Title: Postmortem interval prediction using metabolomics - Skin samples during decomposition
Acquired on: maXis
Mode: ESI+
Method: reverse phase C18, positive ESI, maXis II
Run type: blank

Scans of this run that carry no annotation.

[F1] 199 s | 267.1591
    {114.9978, 55%}
    {151.0073, 21%}
    {155.0912, 33%}
    {174.9839, 15%}
    {175.1077, 68%}
    {209.0969, 15%}
    {209.1236, 46%}
    {231.1318, 47%}
    {234.0901, 24%}
    {243.0369, 55%}
    {245.0504, 100%}
    {251.2038, 67%}
    {259.1117, 53%}

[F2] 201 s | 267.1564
    {107.0787, 6%}
    {131.9793, 9%}
    {133.0565, 13%}
    {174.9766, 12%}
    {181.1112, 12%}
    {195.1408, 8%}
    {209.1172, 7%}
    {209.1828, 8%}
    {233.1768, 14%}
    {243.0193, 10%}
    {245.0523, 7%}
    {247.0779, 17%}
    {250.1649, 13%}
    {251.1206, 9%}
    {263.0399, 12%}
    {263.0656, 7%}
    {264.0482, 10%}
    {267.1546, 100%}

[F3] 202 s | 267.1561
    {80.9269, 11%}
    {137.1335, 11%}
    {167.1048, 12%}
    {178.9916, 14%}
    {195.1254, 10%}
    {215.0152, 11%}
    {235.0900, 10%}
    {244.9329, 12%}
    {245.0456, 16%}
    {246.0286, 8%}
    {249.1096, 7%}
    {249.1872, 10%}
    {251.1826, 10%}
    {263.0440, 3%}
    {263.2866, 10%}
    {265.2491, 16%}
    {267.1544, 100%}

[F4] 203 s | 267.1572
    {97.1018, 100%}
    {135.9247, 26%}
    {169.1587, 27%}
    {171.1372, 63%}
    {172.0032, 59%}
    {194.8558, 26%}
    {195.1075, 76%}
    {197.0123, 70%}
    {205.1745, 29%}
    {205.2195, 31%}
    {207.1300, 71%}
    {233.2293, 89%}
    {243.0523, 50%}
    {263.0699, 70%}
    {265.1463, 90%}
    {265.2485, 54%}

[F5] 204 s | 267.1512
    {110.1043, 18%}
    {139.1134, 18%}
    {160.9926, 22%}
    {168.8841, 7%}
    {226.0423, 24%}
    {229.0712, 13%}
    {231.1391, 26%}
    {244.0007, 21%}
    {245.0502, 17%}
    {253.0401, 18%}
    {262.8875, 15%}
    {263.0494, 12%}
    {263.0941, 14%}
    {265.2491, 16%}
    {267.1505, 100%}

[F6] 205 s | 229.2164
    {100.0540, 24%}
    {103.0785, 45%}
    {105.0345, 88%}
    {149.0505, 100%}
    {150.0311, 21%}
    {150.0650, 23%}
    {159.1054, 24%}
    {173.1591, 28%}
    {186.9545, 25%}
    {192.1383, 15%}
    {196.1183, 26%}
    {203.0395, 20%}
    {205.1552, 23%}
    {210.1896, 11%}
    {211.0909, 80%}
    {211.1973, 26%}
    {212.0987, 5%}
    {229.2153, 64%}

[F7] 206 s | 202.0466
    {95.0816, 54%}
    {97.0960, 57%}
    {109.0644, 22%}
    {132.0597, 43%}
    {166.0770, 32%}
    {174.0504, 27%}
    {179.0270, 35%}
    {183.0979, 100%}

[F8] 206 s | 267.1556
    {95.0907, 29%}
    {105.0296, 19%}
    {121.1002, 20%}
    {123.1209, 22%}
    {126.9793, 17%}
    {141.0905, 19%}
    {167.1124, 14%}
    {179.1716, 20%}
    {222.1878, 24%}
    {223.1408, 24%}
    {223.2097, 17%}
    {229.0539, 18%}
    {239.1090, 15%}
    {243.1102, 23%}
    {247.0889, 17%}
    {263.0504, 22%}
    {265.2532, 29%}
    {267.1539, 100%}

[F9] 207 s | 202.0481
    {95.0854, 56%}
    {99.0842, 67%}
    {134.1176, 83%}
    {179.0074, 100%}
    {184.1257, 65%}

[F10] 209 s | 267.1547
    {105.0690, 80%}
    {107.0845, 61%}
    {123.0483, 62%}
    {127.1539, 59%}
    {131.1480, 23%}
    {160.9918, 61%}
    {185.1400, 43%}
    {193.1822, 66%}
    {197.0148, 44%}
    {237.1031, 55%}
    {240.0000, 32%}
    {245.0564, 70%}
    {247.2398, 66%}
    {249.1224, 38%}
    {263.0643, 68%}
    {265.1541, 100%}
    {265.2121, 50%}
    {265.2599, 63%}

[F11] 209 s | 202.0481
    {87.0322, 21%}
    {121.1038, 13%}
    {126.0442, 14%}
    {151.0060, 5%}
    {157.1212, 14%}
    {189.0464, 14%}
    {199.0774, 13%}
    {202.0478, 100%}

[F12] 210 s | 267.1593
    {109.1021, 100%}
    {121.1053, 73%}
    {150.9205, 24%}
    {163.1476, 48%}
    {167.0589, 81%}
    {182.0575, 77%}
    {183.1011, 77%}
    {236.1399, 89%}
    {243.0678, 71%}
    {247.0996, 79%}
    {249.1877, 94%}
    {262.0569, 76%}
    {265.1034, 61%}

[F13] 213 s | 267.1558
    {99.0441, 29%}
    {137.1301, 17%}
    {179.1640, 29%}
    {199.0947, 18%}
    {205.1993, 24%}
    {223.1993, 18%}
    {228.2068, 24%}
    {232.1505, 21%}
    {233.1387, 19%}
    {242.9936, 15%}
    {245.0516, 21%}
    {249.1976, 32%}
    {251.2092, 28%}
    {254.0702, 12%}
    {265.0940, 18%}
    {265.1350, 18%}
    {265.2212, 11%}
    {267.1534, 100%}

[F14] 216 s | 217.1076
    {105.0316, 100%}
    {163.0809, 17%}
    {178.9996, 14%}
    {183.1027, 13%}
    {193.0688, 16%}
    {197.0184, 13%}
    {207.0546, 20%}
    {214.9869, 15%}
    {215.0171, 21%}

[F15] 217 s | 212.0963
    {105.0358, 58%}
    {143.9893, 6%}
    {149.0259, 11%}
    {149.0603, 100%}
    {149.1773, 3%}
    {150.0581, 7%}
    {151.0578, 11%}
    {151.1450, 8%}
    {158.0054, 11%}
    {160.1752, 3%}
    {166.9724, 3%}
    {179.0110, 8%}
    {196.1265, 4%}
    {207.0580, 6%}

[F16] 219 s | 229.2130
    {105.0232, 25%}
    {105.0396, 34%}
    {109.1063, 19%}
    {127.0675, 22%}
    {149.0102, 18%}
    {149.0594, 100%}
    {150.0302, 14%}
    {150.0627, 25%}
    {157.1017, 38%}
    {165.1634, 31%}
    {211.0599, 20%}
    {211.0981, 34%}
    {211.1346, 28%}
    {212.0573, 6%}
    {212.1021, 23%}

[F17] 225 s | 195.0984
    {159.1189, 4%}
    {177.1355, 5%}
    {195.0962, 100%}

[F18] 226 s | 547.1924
    {233.0759, 13%}
    {234.0794, 5%}
    {337.1024, 100%}
    {338.0597, 4%}
    {338.1050, 24%}
    {339.0965, 5%}

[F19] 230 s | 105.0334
    {95.0395, 12%}
    {105.0322, 100%}

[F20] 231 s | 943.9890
    {183.0999, 23%}
    {300.9922, 8%}
    {326.9972, 9%}
    {337.1987, 12%}
    {395.0661, 8%}
    {435.0695, 12%}
    {454.8758, 7%}
    {473.2602, 9%}
    {509.8193, 14%}
    {542.0880, 8%}
    {571.0099, 9%}
    {605.0647, 12%}
    {607.3306, 8%}
    {665.3606, 7%}
    {755.8584, 10%}
    {797.4691, 10%}
    {870.8618, 9%}
    {943.9753, 100%}

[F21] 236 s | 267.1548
    {91.0519, 34%}
    {109.0968, 29%}
    {181.1151, 17%}
    {182.0653, 16%}
    {205.9775, 22%}
    {209.1188, 17%}
    {223.1419, 19%}
    {240.9712, 14%}
    {244.0580, 12%}
    {244.9541, 19%}
    {245.0535, 22%}
    {249.1366, 22%}
    {249.2237, 8%}
    {261.1127, 19%}
    {263.0398, 14%}
    {263.0641, 19%}
    {265.1227, 5%}
    {267.1553, 100%}

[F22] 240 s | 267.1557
    {105.0383, 76%}
    {135.1092, 54%}
    {149.1319, 71%}
    {155.0975, 59%}
    {181.0372, 60%}
    {203.1537, 55%}
    {205.1942, 46%}
    {214.9989, 61%}
    {217.0789, 73%}
    {219.0674, 66%}
    {223.1593, 76%}
    {225.1471, 45%}
    {249.1349, 50%}
    {249.1896, 68%}
    {251.2067, 30%}
    {262.0966, 30%}
    {265.1585, 100%}
    {265.2448, 38%}

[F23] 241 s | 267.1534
    {147.9797, 63%}
    {155.1230, 81%}
    {179.0148, 100%}
    {181.0063, 52%}
    {209.0675, 21%}
    {214.1513, 26%}
    {215.0120, 84%}
    {218.9984, 64%}
    {225.0380, 51%}
    {227.1210, 62%}
    {245.0529, 74%}
    {249.1396, 97%}
    {249.2245, 23%}
    {250.2113, 64%}
    {251.1696, 82%}
    {265.1433, 62%}

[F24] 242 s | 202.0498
    {89.0440, 16%}
    {109.0652, 6%}
    {139.1171, 13%}
    {149.0862, 9%}
    {155.1020, 11%}
    {158.9428, 7%}
    {159.0907, 14%}
    {160.9911, 11%}
    {178.1126, 10%}
    {179.0018, 8%}
    {183.0733, 3%}
    {185.0501, 8%}
    {185.1161, 6%}
    {187.0510, 8%}
    {202.0501, 100%}

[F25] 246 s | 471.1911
    {188.1002, 9%}
    {217.0721, 10%}
    {233.0627, 20%}
    {233.0800, 20%}
    {233.2904, 20%}
    {261.0325, 16%}
    {261.0690, 50%}
    {261.1080, 100%}
    {262.1086, 28%}
    {263.1662, 9%}
    {279.1156, 13%}
    {297.0539, 12%}
    {303.0022, 12%}
    {313.0760, 11%}
    {336.9192, 9%}
    {437.7275, 16%}
    {447.1980, 11%}
    {471.1980, 20%}

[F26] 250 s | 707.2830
    {134.0991, 5%}
    {243.1056, 4%}
    {285.0608, 4%}
    {337.0693, 5%}
    {337.1032, 10%}
    {338.1053, 4%}
    {365.0850, 16%}
    {365.1339, 100%}
    {366.1361, 27%}
    {391.1355, 6%}
    {395.0765, 6%}
    {405.1184, 4%}
    {409.0465, 8%}
    {412.1085, 6%}
    {515.1130, 4%}
    {515.1683, 5%}
    {534.2698, 6%}
    {592.2042, 4%}

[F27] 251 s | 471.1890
    {163.1450, 22%}
    {176.8831, 17%}
    {197.0184, 16%}
    {218.0797, 26%}
    {227.9429, 19%}
    {233.0462, 21%}
    {233.0785, 40%}
    {247.0903, 21%}
    {261.0673, 19%}
    {261.1042, 100%}
    {269.1268, 19%}
    {284.0836, 26%}
    {297.0432, 19%}
    {337.1151, 14%}
    {345.1277, 17%}
    {365.1238, 14%}
    {427.1158, 12%}
    {449.1456, 16%}

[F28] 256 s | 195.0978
    {176.1440, 6%}
    {179.1100, 19%}
    {189.8551, 3%}
    {190.1096, 2%}
    {195.0959, 100%}

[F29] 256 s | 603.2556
    {197.0143, 9%}
    {261.0858, 22%}
    {261.1152, 16%}
    {262.0349, 9%}
    {285.0591, 12%}
    {319.1624, 12%}
    {321.2266, 13%}
    {337.0996, 50%}
    {339.1826, 10%}
    {339.2194, 11%}
    {365.1357, 100%}
    {366.1167, 11%}
    {366.1501, 9%}
    {367.1358, 8%}
    {392.0950, 13%}
    {493.2704, 8%}
    {532.3002, 9%}
    {583.4224, 8%}

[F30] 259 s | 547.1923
    {233.0511, 6%}
    {233.0821, 17%}
    {234.0926, 4%}
    {295.3252, 2%}
    {336.9922, 4%}
    {337.1029, 100%}
    {338.1108, 21%}
    {339.1189, 3%}
    {411.0404, 2%}
    {437.0707, 5%}

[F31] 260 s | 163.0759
    {105.0344, 23%}
    {163.0762, 100%}

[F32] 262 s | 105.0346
    {80.4315, 6%}
    {105.0329, 100%}

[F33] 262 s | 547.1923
    {233.0787, 12%}
    {337.1014, 100%}
    {338.1043, 20%}
    {339.1136, 4%}

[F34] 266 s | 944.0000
    {140.0657, 13%}
    {229.0830, 17%}
    {233.0705, 13%}
    {251.1620, 17%}
    {253.1326, 12%}
    {346.9835, 20%}
    {389.0443, 18%}
    {393.0292, 14%}
    {450.8645, 16%}
    {453.1884, 14%}
    {576.0814, 14%}
    {629.2817, 19%}
    {637.0645, 12%}
    {658.1571, 15%}
    {659.2834, 13%}
    {663.3867, 13%}
    {838.7992, 19%}
    {943.9952, 100%}

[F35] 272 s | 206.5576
    {105.0337, 100%}
    {107.0779, 19%}
    {118.0415, 31%}
    {162.0053, 22%}
    {164.0780, 26%}
    {175.0380, 21%}
    {189.1644, 5%}
    {200.9916, 11%}
    {205.0210, 20%}

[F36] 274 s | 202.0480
    {97.1015, 11%}
    {128.9583, 12%}
    {141.1348, 12%}
    {177.0107, 3%}
    {179.9885, 9%}
    {192.9413, 12%}
    {202.0478, 100%}

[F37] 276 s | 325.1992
    {97.0753, 89%}
    {105.0380, 61%}
    {111.0812, 15%}
    {181.1695, 62%}
    {217.0009, 14%}
    {225.0763, 47%}
    {247.1370, 38%}
    {258.0342, 51%}
    {267.2720, 92%}
    {283.2677, 72%}
    {285.0655, 100%}
    {289.2144, 21%}
    {303.0018, 70%}
    {311.3273, 37%}
    {323.1188, 85%}
    {323.2415, 40%}

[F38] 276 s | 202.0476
    {105.0282, 11%}
    {113.0872, 15%}
    {145.1131, 13%}
    {155.9681, 5%}
    {160.9543, 9%}
    {163.1039, 7%}
    {185.1240, 8%}
    {202.0501, 100%}

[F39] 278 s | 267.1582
    {95.0834, 86%}
    {105.0316, 60%}
    {111.1236, 71%}
    {135.1127, 49%}
    {221.0733, 30%}
    {249.0436, 100%}
    {251.0968, 66%}
    {265.2438, 70%}

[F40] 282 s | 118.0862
    {117.9972, 5%}
    {118.0685, 18%}
    {118.0853, 100%}
    {118.2848, 12%}

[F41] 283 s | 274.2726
    {251.0741, 3%}
    {256.2567, 4%}
    {274.2696, 100%}

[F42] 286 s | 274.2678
    {139.0032, 81%}
    {161.0942, 58%}
    {200.2007, 29%}
    {202.0976, 98%}
    {208.0869, 66%}
    {225.0677, 66%}
    {231.0536, 81%}
    {231.2094, 100%}
    {247.0838, 84%}
    {251.0391, 61%}
    {256.1474, 74%}
    {256.2590, 45%}

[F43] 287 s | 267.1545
    {129.1161, 22%}
    {193.8294, 11%}
    {205.1557, 13%}
    {209.0407, 20%}
    {214.9857, 12%}
    {233.2175, 25%}
    {245.0548, 21%}
    {246.0452, 6%}
    {267.1513, 100%}

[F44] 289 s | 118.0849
    {79.0493, 20%}
    {118.0885, 100%}

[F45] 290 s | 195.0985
    {149.1087, 6%}
    {195.0978, 100%}

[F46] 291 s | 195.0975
    {149.0952, 15%}
    {149.1379, 12%}
    {195.1000, 100%}

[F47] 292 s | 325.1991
    {139.1048, 40%}
    {160.9939, 84%}
    {164.1115, 71%}
    {177.1602, 45%}
    {192.1640, 39%}
    {209.0398, 44%}
    {213.9913, 40%}
    {247.2379, 51%}
    {265.2327, 31%}
    {270.1063, 62%}
    {277.0912, 48%}
    {277.2099, 37%}
    {283.2539, 80%}
    {285.2820, 100%}
    {307.0126, 58%}
    {322.1190, 37%}
    {323.1845, 72%}
    {323.2203, 16%}

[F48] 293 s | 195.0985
    {80.9150, 5%}
    {195.0996, 100%}

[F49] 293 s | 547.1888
    {215.0727, 2%}
    {233.0768, 13%}
    {234.0773, 3%}
    {337.0056, 3%}
    {337.1022, 100%}
    {338.1079, 25%}
    {339.1043, 4%}

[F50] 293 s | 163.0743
    {105.0163, 15%}
    {105.0341, 27%}
    {106.0392, 6%}
    {121.0963, 10%}
    {122.0955, 2%}
    {137.0400, 7%}
    {163.0726, 100%}

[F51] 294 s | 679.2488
    {337.1018, 55%}
    {338.1112, 8%}
    {365.1363, 100%}
    {366.1405, 31%}
    {367.1442, 5%}

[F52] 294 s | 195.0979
    {99.9844, 7%}
    {135.1154, 3%}
    {167.1101, 5%}
    {195.0979, 100%}

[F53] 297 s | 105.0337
    {104.9947, 21%}
    {105.0341, 100%}
    {105.0723, 22%}

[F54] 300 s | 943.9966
    {238.9594, 9%}
    {285.1119, 8%}
    {323.0943, 7%}
    {365.9828, 10%}
    {444.9501, 7%}
    {445.2058, 14%}
    {480.4759, 10%}
    {497.0863, 7%}
    {562.1078, 10%}
    {613.1783, 11%}
    {627.7426, 7%}
    {628.1544, 8%}
    {663.2386, 7%}
    {663.3116, 10%}
    {708.0933, 5%}
    {929.0767, 8%}
    {939.5148, 13%}
    {943.9943, 100%}

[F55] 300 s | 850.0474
    {149.1015, 25%}
    {195.0948, 22%}
    {218.0840, 16%}
    {245.9177, 18%}
    {343.0388, 16%}
    {355.1929, 20%}
    {365.1148, 18%}
    {510.2330, 22%}
    {523.9556, 16%}
    {609.2018, 14%}
    {675.9540, 16%}
    {675.9949, 21%}
    {696.9873, 14%}
    {807.9467, 57%}
    {808.0114, 100%}
    {808.0851, 16%}
    {825.9999, 20%}
    {850.0551, 65%}

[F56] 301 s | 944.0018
    {91.0507, 12%}
    {316.0678, 8%}
    {357.2414, 9%}
    {381.2282, 9%}
    {459.0358, 6%}
    {468.0349, 8%}
    {469.1391, 7%}
    {566.8290, 6%}
    {629.2063, 10%}
    {629.7856, 6%}
    {634.2081, 6%}
    {672.1494, 14%}
    {676.0395, 9%}
    {689.1339, 7%}
    {725.4498, 7%}
    {783.0782, 6%}
    {880.9556, 6%}
    {944.0080, 100%}

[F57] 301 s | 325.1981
    {118.0877, 87%}
    {141.1609, 67%}
    {158.9443, 87%}
    {197.9978, 47%}
    {217.0787, 47%}
    {245.1523, 48%}
    {265.1925, 58%}
    {265.2420, 73%}
    {267.2516, 78%}
    {267.2735, 70%}
    {275.1705, 100%}
    {283.2824, 92%}
    {293.2020, 53%}
    {321.1537, 75%}
    {323.0809, 50%}
    {323.1760, 84%}

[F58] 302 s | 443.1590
    {98.0980, 7%}
    {116.1100, 10%}
    {167.0972, 9%}
    {177.0288, 8%}
    {179.0630, 10%}
    {191.0606, 7%}
    {203.0722, 12%}
    {215.0262, 14%}
    {233.0706, 100%}
    {234.0865, 11%}
    {263.0822, 11%}
    {269.1009, 12%}
    {271.0048, 7%}
    {301.1208, 8%}
    {383.1594, 13%}
    {400.9701, 8%}
    {406.9984, 8%}
    {407.0611, 8%}

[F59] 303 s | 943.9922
    {245.1300, 6%}
    {295.1468, 13%}
    {328.2333, 9%}
    {330.9464, 6%}
    {339.0852, 8%}
    {381.2488, 8%}
    {467.0992, 8%}
    {523.1417, 7%}
    {626.1504, 8%}
    {628.0433, 7%}
    {632.1716, 8%}
    {642.0941, 6%}
    {673.1116, 8%}
    {703.3934, 8%}
    {754.1801, 7%}
    {940.1115, 6%}
    {941.4153, 6%}
    {943.9880, 100%}

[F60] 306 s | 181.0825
    {95.0794, 29%}
    {105.0180, 87%}
    {105.0372, 69%}
    {125.1288, 100%}
    {141.9382, 22%}
    {157.9768, 98%}
    {159.9332, 91%}
    {159.9737, 67%}
